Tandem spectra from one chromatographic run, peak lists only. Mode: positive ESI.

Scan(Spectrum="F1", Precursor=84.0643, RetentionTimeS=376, data={56.050: 100, 67.055: 3})

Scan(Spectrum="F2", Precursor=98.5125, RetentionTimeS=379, data={56.966: 100, 57.045: 4, 70.066: 6})

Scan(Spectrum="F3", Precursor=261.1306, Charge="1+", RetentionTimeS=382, data={55.055: 6, 56.965: 7, 84.960: 51, 93.951: 5, 141.829: 6, 183.154: 6, 205.939: 13, 214.944: 8, 261.131: 100})

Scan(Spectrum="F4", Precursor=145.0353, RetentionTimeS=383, data={60.987: 3, 62.930: 9, 78.998: 6, 97.008: 13, 103.956: 3, 104.009: 5, 121.966: 22, 122.019: 100, 145.035: 21})

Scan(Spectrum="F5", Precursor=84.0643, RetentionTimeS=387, data={56.050: 100, 67.055: 3})

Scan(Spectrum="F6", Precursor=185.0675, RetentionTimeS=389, data={56.965: 12, 84.960: 61, 91.055: 100, 102.970: 9, 125.986: 6, 143.997: 9, 153.046: 13, 162.007: 9, 162.051: 24, 171.056: 8})

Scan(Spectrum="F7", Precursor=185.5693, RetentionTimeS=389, data={56.965: 15, 84.960: 59, 91.055: 100, 92.058: 9, 102.971: 7, 125.986: 7, 143.997: 8, 153.046: 13, 162.051: 19, 171.056: 7})

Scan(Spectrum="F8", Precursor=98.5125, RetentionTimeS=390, data={56.965: 100, 57.045: 4, 70.066: 5})

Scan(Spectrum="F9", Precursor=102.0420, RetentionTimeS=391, data={56.965: 100, 70.013: 13, 79.018: 54, 88.024: 15})

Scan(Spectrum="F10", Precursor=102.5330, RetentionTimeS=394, data={56.965: 100, 70.013: 13, 79.018: 32, 88.024: 14})

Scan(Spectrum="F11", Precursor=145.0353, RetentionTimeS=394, data={62.930: 11, 78.998: 6, 84.960: 4, 97.008: 13, 103.956: 3, 120.024: 3, 121.966: 25, 122.019: 100, 140.029: 3, 145.035: 24})

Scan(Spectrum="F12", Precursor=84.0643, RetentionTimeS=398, data={56.050: 100, 67.055: 4})

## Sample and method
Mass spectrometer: Q Exactive Plus
Material: backyard soil
Method: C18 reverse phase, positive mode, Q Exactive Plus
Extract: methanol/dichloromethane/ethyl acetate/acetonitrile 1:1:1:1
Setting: city: Ladera Ranch
State: CA
Study: Universtiy of Oklahoma USA soils 2019
